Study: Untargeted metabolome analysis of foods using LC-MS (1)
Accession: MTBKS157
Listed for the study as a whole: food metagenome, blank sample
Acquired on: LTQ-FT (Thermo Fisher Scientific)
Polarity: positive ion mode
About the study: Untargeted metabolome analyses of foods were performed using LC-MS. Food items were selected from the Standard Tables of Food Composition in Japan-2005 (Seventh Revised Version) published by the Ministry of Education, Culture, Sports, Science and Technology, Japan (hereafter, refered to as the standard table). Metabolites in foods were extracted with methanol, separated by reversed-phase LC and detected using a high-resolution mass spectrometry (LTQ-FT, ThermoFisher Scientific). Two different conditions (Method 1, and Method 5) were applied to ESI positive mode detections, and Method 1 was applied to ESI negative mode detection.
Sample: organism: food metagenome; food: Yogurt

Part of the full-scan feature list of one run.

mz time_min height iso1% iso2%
1043.667 46.85 1.6e5 72 -
962.218 46.85 1.5e5 - -
1140.054 46.85 1.4e5 - -
1396.933 46.85 1.3e5 - -
914.490 46.85 1.2e5 - -
992.801 46.85 1.0e5 - -
1139.832 46.85 9.2e4 - -
1068.766 46.85 7.9e4 - -
1045.991 46.85 7.7e4 - -
1218.988 46.87 3.1e5 - -
1003.038 46.87 2.5e5 82 -
1096.787 46.87 1.6e5 - -
1282.556 46.87 1.2e5 - -
1096.684 46.87 1.2e5 156 -
1139.969 46.87 1.1e5 - -
1139.940 46.87 1.0e5 - -
1397.187 46.87 9.9e4 - -
1026.048 46.87 9.5e4 - -
1099.676 46.87 8.9e4 - -
1368.865 46.87 6.8e4 - -
1187.516 46.87 6.5e4 - -
997.261 46.90 2.2e5 - -
1282.185 46.90 1.5e5 - -
854.724 46.90 1.3e5 - -
997.079 46.90 1.1e5 - -
1026.147 46.90 1.1e5 - -
1026.249 46.90 9.7e4 - -
1140.387 46.90 9.0e4 - -
1335.842 46.90 8.7e4 - -
1008.122 46.90 7.7e4 - -
1213.669 46.90 7.5e4 - -
924.111 46.90 6.7e4 - -
1218.876 46.92 2.5e5 - -
1282.437 46.92 2.5e5 - -
1138.629 46.92 1.7e5 168 -
1219.210 46.92 1.6e5 - -
867.719 46.92 1.1e5 - -
867.466 46.92 1.0e5 - -
1025.847 46.92 9.7e4 117 -
1163.947 46.92 8.2e4 - -
997.897 46.92 7.0e4 - -
1157.709 46.95 2.5e5 61 -
607.336 46.95 1.8e5 51 -
579.340 46.95 1.4e5 53 -
1066.412 46.95 1.3e5 - -
1335.714 46.95 1.3e5 - -
1282.310 46.95 1.2e5 - -
1096.869 46.95 1.2e5 - -
1066.611 46.95 1.1e5 - -
1066.209 46.95 1.1e5 - -
1000.699 46.95 1.1e5 68 -
1187.188 46.95 8.7e4 - -
1187.416 46.95 8.6e4 - -
1164.177 46.95 8.5e4 - -
854.474 46.95 8.3e4 107 -
1282.683 46.95 8.1e4 - -
1097.386 46.98 1.5e5 - -
1068.671 46.98 1.0e5 - -
1334.589 46.98 1.0e5 77 -
552.383 46.98 1.0e5 - -
1280.705 46.98 9.6e4 128 -
961.534 46.98 9.2e4 - -
1216.762 46.98 7.6e4 - -
1163.732 46.98 7.4e4 - -
1100.030 46.98 6.4e4 - -
1095.193 46.98 6.4e4 - -
776.427 47.01 2.0e5 100 -
896.491 47.01 2.0e5 - -
1203.662 47.01 1.3e5 - -
1372.735 47.01 1.2e5 - -
1025.948 47.01 1.1e5 - -
1218.430 47.01 1.0e5 241 -
1460.778 47.01 1.0e5 - -
1097.986 47.01 8.9e4 - -
539.596 47.01 6.6e4 - -
961.033 47.04 1.8e5 - -
1023.780 47.04 1.4e5 - -
1062.562 47.04 1.3e5 - -
1354.274 47.04 1.2e5 - -
1091.754 47.04 1.2e5 - -
903.183 47.04 1.2e5 101 -
1111.503 47.04 1.1e5 - -
1298.128 47.04 9.9e4 - -
1098.184 47.04 9.8e4 - -
936.240 47.04 9.6e4 - -
1354.765 47.04 9.5e4 - -
1062.746 47.04 9.5e4 - -
1062.382 47.04 9.0e4 - -
1460.151 47.04 8.3e4 173 -
1217.207 47.04 7.8e4 - -
1309.318 47.04 6.9e4 - -
1309.575 47.04 6.7e4 - -
1083.757 47.04 6.7e4 - -
1092.037 47.07 2.8e5 - -
925.503 47.07 2.7e5 - -
903.350 47.07 2.2e5 - -
1083.218 47.07 1.9e5 - -
1334.048 47.07 1.5e5 - -
1201.138 47.07 1.4e5 - -
613.779 47.07 1.4e5 - -
960.784 47.07 1.3e5 141 -
1200.940 47.07 1.3e5 - -
739.599 47.07 1.3e5 - -
1201.239 47.07 1.2e5 - -
1168.519 47.07 1.1e5 - -
1371.981 47.07 1.1e5 - -
1140.275 47.07 9.5e4 - -
774.633 47.07 8.8e4 - -
1097.782 47.07 8.5e4 - -
1372.488 47.07 8.5e4 - -
1193.983 47.07 6.1e4 - -
895.740 47.09 3.1e5 86 -
1289.376 47.09 2.2e5 123 -
1291.207 47.09 2.0e5 180 -
1033.365 47.09 2.0e5 - -
1091.673 47.09 1.8e5 - -
774.234 47.09 1.8e5 - -
895.488 47.09 1.8e5 - -
1334.381 47.09 1.7e5 - -
1354.526 47.09 1.6e5 - -
967.492 47.09 1.6e5 - -
740.001 47.09 1.3e5 - -
1372.228 47.09 1.2e5 - -
1111.409 47.09 1.2e5 - -
740.202 47.09 1.2e5 - -
843.846 47.09 1.2e5 - -
394.567 47.09 1.2e5 - -
1164.285 47.09 1.2e5 - -
1096.885 47.09 1.1e5 - -
424.920 47.09 1.1e5 - -
1334.244 47.09 1.1e5 - -
1082.817 47.09 1.0e5 - -
1358.278 47.09 9.7e4 - -
1047.862 47.09 8.4e4 - -
460.329 47.09 7.9e4 - -
502.175 47.09 7.9e4 - -
920.634 47.09 7.8e4 - -
967.447 47.09 7.5e4 - -
855.051 47.09 7.4e4 - -
1002.278 47.09 7.4e4 - -
1104.755 47.09 7.3e4 - -
1001.282 47.09 6.3e4 - -
1054.308 47.12 3.1e5 - -
978.278 47.12 2.9e5 109 -
1291.459 47.12 2.8e5 95 -
1068.812 47.12 2.8e5 - -
924.455 47.12 2.2e5 - -
1033.766 47.12 2.2e5 - -
1091.856 47.12 1.9e5 - -
979.031 47.12 1.9e5 - -
774.434 47.12 1.8e5 - -
924.205 47.12 1.7e5 82 -
1067.812 47.12 1.6e5 - -
552.392 47.12 1.5e5 - -
1062.474 47.12 1.4e5 - -
1231.666 47.12 1.4e5 206 -
844.047 47.12 1.4e5 - -
978.028 47.12 1.3e5 - -
394.571 47.12 1.1e5 - -
1334.604 47.12 1.1e5 - -
1015.037 47.12 1.1e5 - -
1000.866 47.12 1.1e5 - -
1290.944 47.12 1.0e5 - -
1366.455 47.12 1.0e5 - -
1062.290 47.12 9.5e4 - -
1333.822 47.12 9.4e4 208 -
1343.930 47.12 7.6e4 - -
518.960 47.12 7.0e4 - -
1291.188 47.15 2.1e5 170 -
1001.118 47.15 1.8e5 - -
1334.272 47.15 1.7e5 - -
1001.034 47.15 1.7e5 - -
774.033 47.15 1.6e5 - -
1201.043 47.15 1.6e5 - -
1168.717 47.15 1.5e5 - -
1033.166 47.15 1.4e5 41 -
923.951 47.15 1.1e5 75 -
1092.221 47.15 9.5e4 - -
967.994 47.15 8.9e4 - -
1062.199 47.15 8.5e4 - -
1111.224 47.15 8.4e4 - -
1093.494 47.15 8.3e4 - -
1200.742 47.15 7.7e4 - -
1222.855 47.15 6.3e4 - -
1033.566 47.18 2.2e5 - -
934.988 47.18 1.8e5 - -
1091.946 47.18 1.7e5 - -
739.801 47.18 1.5e5 - -
1298.465 47.18 1.4e5 - -
1033.967 47.18 1.3e5 - -
1092.128 47.18 1.3e5 - -
650.831 47.18 1.2e5 63 -
1298.235 47.18 7.8e4 146 -
1200.923 47.18 7.7e4 - -
949.769 47.18 7.2e4 135 -
785.621 47.18 7.1e4 - -
1014.034 47.21 2.8e5 108 -
1307.702 47.21 1.6e5 - -
1307.563 47.21 1.5e5 - -
1161.952 47.21 1.4e5 - -
